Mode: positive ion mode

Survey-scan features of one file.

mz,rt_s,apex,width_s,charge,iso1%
243.884,575,5.7e1,31,-,-
186.980,576,6.6e1,14,-,-
133.932,576,3.5e1,27,-,-
138.981,577,1.2e2,6,-,-
141.982,577,3.6e1,7,-,-
142.985,578,4.9e1,5,-,-
623.277,581,3.4e1,4,-,-
141.985,581,4.0e1,18,-,-
125.965,582,5.1e1,6,-,-
621.273,582,1.0e2,29,-,-
622.273,582,7.6e1,3,-,-
464.674,582,6.5e1,28,2,60
928.370,583,4.4e1,7,-,-
142.991,585,4.2e1,16,-,-
141.962,587,4.7e1,3,-,-
147.935,588,1.1e2,129,-,-
139.988,588,7.4e1,25,-,-
125.967,588,5.6e1,51,-,-
100.958,588,4.3e1,9,-,-
325.236,589,4.7e1,15,-,-
182.963,589,6.9e1,82,-,-
184.986,590,1.4e2,38,-,-
623.288,590,4.1e1,7,-,-
316.286,590,5.3e1,4,-,-
154.968,591,6.1e1,146,-,-
243.883,591,6.4e1,19,-,-
140.996,595,7.2e1,2,-,-
139.988,595,6.8e1,11,-,-
114.959,595,3.4e1,16,-,-
125.964,596,4.8e1,5,-,-
318.300,596,4.7e1,9,-,-
338.237,597,4.7e1,2,-,-
158.963,597,4.8e1,22,-,-
928.358,597,3.7e1,13,-,-
243.886,598,5.2e1,6,1,20
141.961,598,4.4e1,3,-,-
199.169,599,4.1e1,7,-,-
210.195,601,3.7e1,9,-,-
417.180,601,6.6e1,8,-,-
121.102,601,4.7e1,17,-,-
149.132,601,3.5e1,3,-,-
346.293,602,1.0e2,23,1,28
332.279,602,5.9e1,14,1,30
254.221,602,5.7e1,7,-,-
346.296,602,9.4e1,10,1,26
153.127,602,5.2e1,23,-,-
353.208,603,1.4e2,13,-,-
186.982,603,6.3e1,14,-,-
111.118,603,5.8e1,22,-,-
141.957,603,4.9e1,15,-,-
149.135,603,3.6e1,13,-,-
297.243,603,9.0e1,17,-,-
254.218,604,5.4e1,14,-,-
367.144,604,4.8e1,16,-,-
139.989,604,6.8e1,17,-,-
137.965,604,5.3e1,48,-,-
142.990,605,4.4e1,3,-,-
141.985,605,3.6e1,8,-,-
621.269,606,6.8e1,6,-,-
621.278,607,6.6e1,6,-,-
162.992,607,5.8e1,9,-,-
622.277,607,5.7e1,17,1,44
140.995,608,9.8e1,3,-,-
341.266,608,8.1e1,14,-,-
207.017,608,4.5e1,21,-,-
192.183,608,3.8e1,23,-,-
156.989,608,3.5e1,12,-,-
151.097,608,5.1e1,25,-,-
149.932,609,7.8e1,4,-,-
1045.320,609,3.8e1,11,-,-
390.320,610,1.2e2,15,-,-
397.235,610,1.1e2,28,-,-
417.183,610,5.8e1,11,-,-
420.331,611,1.1e2,25,1,28
140.996,611,8.5e1,6,-,-
111.519,611,5.0e1,6,-,-
518.323,612,6.4e1,11,-,-
377.311,612,5.1e1,7,-,-
297.240,612,7.9e1,15,-,-
186.979,612,6.2e1,13,-,-
434.344,612,3.8e1,23,-,-
441.260,612,3.5e1,10,-,-
425.285,613,9.5e1,22,-,-
382.263,613,9.0e1,12,-,-
316.318,613,4.2e1,6,1,22
114.959,613,3.8e1,18,-,-
415.202,614,4.2e1,15,-,-
332.280,614,4.4e1,9,-,-
181.120,614,3.4e1,7,-,-
162.989,615,5.3e1,12,-,-
371.174,615,3.5e1,11,-,-
213.149,615,3.6e1,18,-,-
140.952,616,5.9e1,44,-,-
353.209,616,1.1e2,13,-,-
622.283,617,5.7e1,9,-,-
121.101,617,3.6e1,11,-,-
111.119,619,5.0e1,5,-,-
341.271,619,6.1e1,4,-,-
153.127,619,3.5e1,12,-,-
390.321,620,9.9e1,12,-,-
293.209,621,8.9e1,17,1,25
158.967,621,4.7e1,9,-,-
382.263,622,7.7e1,11,-,-
140.955,622,5.6e1,4,-,-
476.277,623,6.4e1,11,-,-
141.981,623,4.0e1,6,-,-
341.265,623,7.1e1,9,-,-
338.232,623,3.9e1,4,-,-
182.961,624,5.9e1,12,-,-
349.130,624,4.5e1,6,-,-
354.284,625,4.3e1,4,-,-
100.961,625,3.5e1,5,-,-
139.988,625,7.0e1,28,-,-
519.327,625,4.7e1,12,-,-
518.326,627,1.4e2,19,-,-
316.320,627,4.4e1,6,-,-
187.925,627,3.5e1,14,-,-
101.009,628,9.6e1,256,-,-
243.884,628,7.0e1,15,-,-
621.269,628,4.8e1,9,-,-
113.965,628,4.5e1,44,-,-
125.968,629,3.8e1,4,-,-
142.990,630,4.3e1,16,-,-
140.992,631,9.0e1,8,-,-
182.960,632,7.1e1,6,-,-
621.284,632,4.2e1,3,-,-
114.958,632,3.6e1,17,-,-
621.267,633,3.9e1,3,-,-
158.963,635,4.4e1,6,-,-
142.993,635,3.5e1,7,-,-
349.133,636,3.8e1,10,-,-
519.335,636,4.5e1,6,-,-
245.880,637,3.8e1,8,-,-
149.024,640,6.2e1,41,-,-
186.981,642,7.1e1,37,-,-
140.952,642,5.1e1,22,-,-
125.966,642,3.7e1,10,-,-
111.520,643,6.6e1,8,-,-
349.128,643,4.2e1,19,-,-
243.881,643,7.0e1,5,-,-
149.026,643,4.9e1,6,-,-
141.986,643,4.5e1,11,-,-
293.211,644,5.8e1,13,1,20
100.961,645,3.5e1,7,-,-
125.966,646,4.1e1,42,-,-
140.994,646,1.0e2,12,-,-
114.958,648,3.6e1,14,-,-
139.988,649,7.5e1,24,-,-
142.988,649,4.1e1,12,-,-
408.262,651,4.4e1,5,-,-
245.879,652,4.1e1,13,-,-
518.325,653,5.9e1,6,-,-
177.055,657,5.7e1,11,-,-
457.675,657,5.3e1,6,2,53
457.179,658,1.2e2,21,-,-
101.507,658,1.0e2,531,-,-
243.884,658,8.5e1,18,-,-
147.935,659,1.0e2,87,-,-
391.281,661,4.2e1,4,-,-
673.296,662,8.3e1,7,-,-
672.308,663,8.9e1,4,-,-
705.301,664,5.0e1,4,1,41
158.960,664,3.5e1,8,-,-
141.983,664,4.2e1,8,-,-
114.958,664,3.8e1,18,-,-
672.313,665,1.0e2,9,-,-
673.307,665,8.5e1,13,-,-
243.884,665,7.7e1,13,1,26
149.024,667,5.2e1,41,-,-
186.977,669,6.3e1,4,-,-
113.015,669,4.4e1,12,-,-
112.516,669,4.2e1,14,-,-
705.311,669,5.4e1,19,-,-
140.994,670,1.1e2,13,-,-
478.297,670,9.5e1,7,1,25
100.959,670,4.3e1,31,-,-
186.982,670,5.8e1,7,-,-
478.291,671,1.0e2,19,-,-
140.953,672,5.8e1,19,-,-
521.347,672,4.7e1,3,-,-
142.991,673,4.3e1,24,-,-
520.339,674,1.4e2,20,-,-
613.418,676,4.6e1,4,-,-
408.266,676,4.1e1,29,-,-
145.955,678,9.3e1,252,-,-
672.314,678,8.1e1,20,-,-
521.339,678,4.4e1,18,-,-
141.984,678,3.6e1,4,-,-
140.990,680,1.1e2,8,-,-
631.421,681,3.4e1,7,-,-
457.182,682,7.8e1,13,-,-
133.974,683,4.7e1,7,-,-
142.991,684,4.3e1,4,-,-
701.317,684,8.0e1,38,-,-
457.175,685,7.8e1,8,-,-
141.987,685,3.7e1,4,-,-
673.313,686,6.4e1,5,-,-
243.884,687,9.2e1,35,-,-
408.261,687,3.4e1,9,-,-
700.310,688,5.3e1,23,-,-
140.994,688,8.3e1,5,-,-
137.965,690,4.5e1,104,-,-
142.986,690,3.8e1,6,-,-
398.384,690,3.9e1,23,-,-
177.055,691,6.1e1,40,-,-
133.975,691,5.8e1,12,-,-
140.952,691,5.3e1,22,-,-
113.965,691,3.6e1,21,-,-
669.287,692,3.5e1,3,-,-
114.958,692,3.4e1,10,-,-
100.012,692,1.3e2,537,-,-
527.340,693,3.6e1,3,-,-
141.983,694,3.9e1,2,-,-
614.422,694,4.5e1,7,-,-
100.961,695,3.9e1,11,-,-
142.990,695,4.4e1,21,-,-
245.876,697,3.9e1,5,-,-
425.193,698,8.6e1,18,-,-
631.420,698,5.7e1,21,1,46
527.328,698,3.8e1,5,-,-
223.991,698,3.4e1,5,-,-
849.410,699,3.6e1,5,-,-
397.386,699,1.1e2,6,-,-
793.475,699,3.5e1,5,-,-
511.227,700,6.3e1,11,2,65
426.190,700,5.3e1,37,2,42
512.232,700,4.7e1,9,-,-
284.331,701,1.0e2,28,1,26
140.995,701,8.8e1,12,-,-
642.448,701,3.7e1,18,-,-
397.383,702,1.2e2,17,-,-
245.884,702,4.3e1,4,-,-
398.386,705,4.4e1,36,-,-
139.988,705,8.5e1,101,-,-
138.980,706,1.4e2,282,-,-
245.882,706,5.1e1,3,-,-
141.953,706,3.5e1,9,-,-
520.234,706,3.6e1,10,-,-
154.967,707,5.2e1,13,-,-
426.196,707,4.5e1,4,-,-
512.225,708,3.8e1,10,-,-
425.191,710,6.5e1,25,-,-
149.024,710,6.0e1,42,-,-
454.293,711,9.0e1,18,1,34
599.418,711,5.3e1,7,-,-
141.985,711,3.5e1,19,-,-
632.409,711,3.8e1,7,-,-
140.994,712,9.7e1,8,-,-
427.208,712,5.9e1,5,-,-
100.963,712,4.8e1,7,-,-
776.471,713,6.1e1,26,-,-
184.986,714,1.5e2,234,-,-
140.986,714,1.3e2,3,-,-
792.487,714,4.7e1,11,-,-
245.885,714,4.9e1,3,-,-
277.175,714,4.4e1,4,1,24
831.401,714,3.6e1,4,-,-
798.460,714,3.5e1,5,-,-
427.204,715,6.0e1,9,2,56
417.688,715,5.2e1,14,-,-
425.693,715,4.5e1,31,-,-
757.453,715,3.6e1,5,-,-
483.257,715,8.7e1,24,-,-
349.128,715,7.0e1,13,-,-
599.421,715,5.4e1,6,-,-
775.463,716,1.3e2,32,-,-
877.408,716,3.8e1,5,-,-
133.977,716,4.6e1,6,-,-
277.179,716,4.4e1,4,-,-
397.381,717,1.2e2,17,-,-
417.186,717,1.0e2,29,-,-
428.204,717,3.4e1,9,-,-
245.879,718,4.2e1,4,-,-
671.287,718,3.6e1,5,-,-
243.883,719,9.8e1,22,-,-
142.992,719,4.7e1,14,-,-
497.342,719,4.4e1,6,-,-
655.281,720,4.6e1,8,-,-
731.399,720,3.9e1,4,-,-
417.683,720,3.9e1,7,-,-
615.413,721,7.9e1,12,-,-
154.966,721,5.2e1,8,-,-
522.246,721,3.6e1,12,-,-
416.689,721,7.4e1,23,-,-
631.418,722,4.7e1,6,-,-
140.950,722,4.4e1,4,-,-
427.207,722,5.2e1,12,-,-
133.976,722,4.3e1,7,-,-
511.238,723,6.0e1,4,2,49
701.288,723,3.6e1,6,-,-
536.244,724,4.8e1,13,1,55
629.409,724,3.4e1,23,-,-
111.520,724,7.6e1,23,-,-
177.054,724,6.0e1,40,-,-
113.016,724,5.3e1,3,-,-
112.517,724,4.9e1,10,-,-
102.507,724,3.7e1,23,-,-
284.328,725,7.8e1,5,-,-
689.292,725,6.2e1,8,1,42
114.958,725,3.6e1,50,-,-
223.989,726,3.7e1,27,-,-
133.975,726,4.8e1,32,-,-
512.238,726,3.8e1,7,-,-
140.951,727,3.5e1,9,-,-
522.249,727,4.8e1,25,-,-
641.442,728,9.3e1,35,1,37
757.456,728,3.9e1,10,1,56
691.224,728,7.4e1,8,-,-
687.286,728,5.2e1,6,-,-
497.340,728,4.9e1,6,-,-
100.961,728,3.5e1,13,-,-
637.269,729,1.1e2,26,-,-
707.225,729,8.1e1,10,1,53
616.422,729,3.7e1,4,-,-
669.258,730,6.4e1,7,-,-
677.238,730,5.3e1,5,-,-
245.878,730,5.0e1,8,-,-
631.406,730,4.5e1,3,-,-
674.223,730,1.1e2,6,-,-
722.235,730,5.1e1,12,-,-
655.268,730,4.5e1,11,-,-
691.236,731,7.5e1,6,-,-
703.259,731,6.1e1,5,-,-
653.261,731,4.1e1,7,-,-
656.274,731,3.8e1,11,-,-
639.263,731,5.4e1,7,-,-
723.224,731,4.7e1,6,-,-
398.381,731,3.5e1,7,-,-
687.269,732,6.2e1,4,-,-
142.990,732,4.0e1,22,-,-
409.272,732,3.7e1,14,-,-
689.238,733,1.2e2,5,-,-
676.231,733,8.5e1,17,-,-
690.232,733,6.5e1,11,-,-
669.268,734,6.4e1,6,1,48
689.248,734,1.0e2,4,-,-
147.934,735,1.0e2,41,-,-
427.204,735,5.1e1,6,-,-
709.232,735,4.7e1,9,-,-
599.423,735,5.2e1,19,-,-
141.983,735,4.0e1,19,-,-
687.282,736,5.8e1,14,-,-
660.234,736,5.5e1,6,-,-
677.234,736,4.4e1,5,-,-
349.132,736,4.4e1,16,-,-
425.192,736,4.2e1,25,-,-
641.267,736,4.1e1,7,-,-
792.479,736,3.5e1,8,-,-
454.295,736,7.0e1,16,-,-
140.953,736,5.0e1,16,-,-
503.343,736,3.4e1,9,-,-
154.967,737,5.2e1,13,-,-
721.234,737,6.4e1,8,-,-
669.258,737,3.8e1,5,-,-
326.379,737,3.7e1,13,-,-
685.268,737,3.6e1,3,-,-
646.440,738,3.8e1,5,-,-
596.396,738,3.5e1,3,-,-
707.220,739,6.0e1,6,-,-
686.282,739,5.3e1,5,-,-
497.344,739,4.2e1,7,-,-
483.261,740,6.2e1,5,-,-
776.463,740,5.1e1,9,-,-
417.688,740,3.9e1,7,-,-
632.420,740,3.6e1,4,-,-
629.406,741,4.4e1,12,-,-
847.479,742,6.3e1,18,1,51
656.278,742,5.0e1,5,-,-
705.266,742,4.9e1,4,-,-
677.237,742,4.6e1,4,-,-
154.968,743,4.8e1,12,-,-
442.704,743,4.4e1,6,-,-
443.208,743,4.1e1,13,-,-
646.433,743,5.5e1,9,-,-
881.423,743,4.3e1,7,-,-
686.274,743,3.7e1,10,-,-
689.252,744,1.1e2,5,-,-
842.533,744,6.1e1,8,-,-
656.290,744,4.4e1,5,-,-
639.282,744,1.2e2,21,-,-
243.884,744,9.5e1,14,-,-
527.243,744,8.8e1,15,-,-
671.269,744,6.6e1,11,1,58
631.418,744,6.1e1,24,-,-
703.262,744,4.7e1,7,-,-
708.236,744,4.1e1,5,-,-
721.228,745,6.6e1,3,1,68
639.274,745,1.3e2,8,-,-
638.275,745,1.2e2,18,-,-
597.415,745,6.9e1,20,1,43
669.254,745,4.8e1,5,-,-
245.882,745,4.8e1,31,-,-
442.203,746,8.8e1,30,-,-
140.994,746,8.0e1,11,-,-
655.277,746,6.1e1,12,-,-
527.743,746,5.7e1,21,2,80
205.085,746,5.0e1,19,-,-
757.455,746,5.6e1,12,1,41
515.337,746,4.1e1,10,-,-
674.243,747,1.1e2,6,-,-
